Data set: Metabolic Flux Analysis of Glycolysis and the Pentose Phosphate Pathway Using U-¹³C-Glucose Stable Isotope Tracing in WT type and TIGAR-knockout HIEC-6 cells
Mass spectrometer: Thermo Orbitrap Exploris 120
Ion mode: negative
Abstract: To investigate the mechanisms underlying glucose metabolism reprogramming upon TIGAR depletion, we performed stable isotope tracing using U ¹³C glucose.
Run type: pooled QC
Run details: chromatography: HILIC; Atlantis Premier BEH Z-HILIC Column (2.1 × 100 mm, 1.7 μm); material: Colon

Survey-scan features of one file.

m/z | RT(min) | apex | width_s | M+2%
98.949 | 4.00 | 4.0e5 | 2 | -
272.883 | 4.00 | 3.9e5 | 1 | -
114.934 | 4.00 | 3.8e5 | 3 | -
118.969 | 4.00 | 3.5e5 | 2 | -
118.927 | 4.00 | 2.2e5 | 5 | -
172.958 | 4.00 | 2.0e5 | 1 | -
119.017 | 4.00 | 6.9e5 | 1 | -
130.051 | 4.00 | 2.0e5 | 2 | -
410.987 | 4.00 | 5.9e5 | 2 | -
316.979 | 4.00 | 5.0e5 | 1 | -
143.991 | 4.00 | 4.7e5 | 2 | -
130.087 | 4.00 | 4.4e5 | 2 | -
401.097 | 4.00 | 3.2e5 | 1 | -
399.980 | 4.01 | 1.7e6 | 4 | -
731.013 | 4.01 | 1.7e6 | 1 | -
567.006 | 4.01 | 1.6e6 | 1 | -
649.010 | 4.01 | 1.5e6 | 1 | -
563.986 | 4.01 | 9.0e5 | 4 | -
813.016 | 4.01 | 7.2e5 | 2 | -
485.003 | 4.01 | 6.5e5 | 1 | -
562.988 | 4.01 | 6.3e5 | 1 | -
509.022 | 4.01 | 5.6e5 | 1 | -
565.104 | 4.01 | 4.5e5 | 1 | -
427.019 | 4.01 | 4.1e5 | 1 | -
299.006 | 4.01 | 3.4e5 | 1 | -
317.977 | 4.01 | 1.3e6 | 3 | -
904.009 | 4.01 | 5.7e5 | 4 | -
644.991 | 4.01 | 5.2e5 | 2 | -
633.068 | 4.02 | 1.4e6 | 2 | -
528.985 | 4.02 | 1.4e6 | 5 | -
446.982 | 4.02 | 1.4e6 | 3 | -
282.976 | 4.02 | 1.2e6 | 2 | -
692.991 | 4.02 | 1.1e6 | 4 | -
937.003 | 4.02 | 9.1e5 | 3 | -
76.256 | 4.02 | 8.1e5 | 1 | -
200.973 | 4.02 | 5.9e5 | 3 | -
209.004 | 4.02 | 5.2e5 | 1 | -
158.260 | 4.02 | 3.7e5 | 2 | -
537.017 | 4.02 | 1.6e6 | 8 | -
921.049 | 4.02 | 1.3e6 | 7 | -
141.012 | 4.02 | 1.2e6 | 5 | -
855.000 | 4.02 | 1.1e6 | 3 | -
96.757 | 4.02 | 5.6e5 | 1 | -
455.014 | 4.03 | 1.5e6 | 3 | -
774.994 | 4.03 | 7.7e5 | 2 | -
783.026 | 4.03 | 7.6e5 | 2 | -
141.009 | 4.03 | 6.6e5 | 2 | -
398.982 | 4.03 | 6.5e5 | 3 | -
117.258 | 4.03 | 5.0e5 | 2 | -
865.029 | 4.03 | 4.5e5 | 2 | -
291.007 | 4.03 | 1.7e6 | 6 | -
373.011 | 4.03 | 1.7e6 | 4 | -
1045.056 | 4.03 | 7.6e5 | 2 | -
141.011 | 4.03 | 6.0e5 | 2 | -
178.761 | 4.03 | 4.9e5 | 10 | -
118.970 | 4.04 | 1.6e6 | 5 | -
106.784 | 4.04 | 1.6e6 | 2 | -
88.672 | 4.04 | 8.5e5 | 10 | -
137.759 | 4.04 | 7.2e5 | 3 | -
527.991 | 4.04 | 6.6e5 | 3 | -
983.795 | 4.04 | 4.4e5 | 2 | -
117.258 | 4.04 | 6.4e5 | 1 | -
106.895 | 4.04 | 5.2e5 | 3 | -
701.022 | 4.04 | 1.7e6 | 3 | -
691.997 | 4.04 | 1.2e6 | 2 | -
607.053 | 4.04 | 8.9e5 | 2 | -
949.024 | 4.04 | 5.9e5 | 4 | -
111.340 | 4.04 | 4.4e5 | 2 | -
106.784 | 4.05 | 1.7e6 | 1 | -
879.547 | 4.05 | 1.3e6 | 5 | -
472.037 | 4.05 | 1.2e6 | 7 | -
492.990 | 4.05 | 8.7e5 | 5 | -
1043.552 | 4.05 | 1.5e6 | 6 | -
607.043 | 4.05 | 9.0e5 | 10 | -
127.001 | 4.06 | 1.1e6 | 13 | -
288.013 | 4.06 | 1.0e6 | 3 | -
76.256 | 4.06 | 7.8e5 | 4 | -
158.260 | 4.06 | 6.3e5 | 3 | -
862.034 | 4.06 | 1.7e6 | 2 | -
203.074 | 4.06 | 7.9e5 | 12 | -
96.757 | 4.06 | 7.0e5 | 2 | -
252.047 | 4.07 | 1.6e6 | 2 | -
908.071 | 4.07 | 1.2e6 | 2 | -
663.065 | 4.07 | 1.0e6 | 2 | -
1003.553 | 4.07 | 1.3e6 | 5 | -
387.001 | 4.07 | 8.3e5 | 3 | -
117.258 | 4.07 | 5.6e5 | 6 | -
944.036 | 4.08 | 8.6e5 | 3 | -
990.074 | 4.08 | 1.3e6 | 2 | -
116.929 | 4.08 | 9.1e5 | 12 | -
158.260 | 4.08 | 5.7e5 | 4 | -
390.034 | 4.09 | 9.5e5 | 12 | -
308.031 | 4.09 | 7.8e5 | 6 | -
800.049 | 4.09 | 1.1e6 | 7 | -
234.976 | 4.09 | 8.2e5 | 1 | -
124.002 | 4.09 | 7.3e5 | 10 | -
97.784 | 4.09 | 5.0e5 | 7 | -
106.784 | 4.09 | 1.3e6 | 4 | -
838.043 | 4.09 | 1.1e6 | 4 | -
137.759 | 4.09 | 6.8e5 | 4 | -
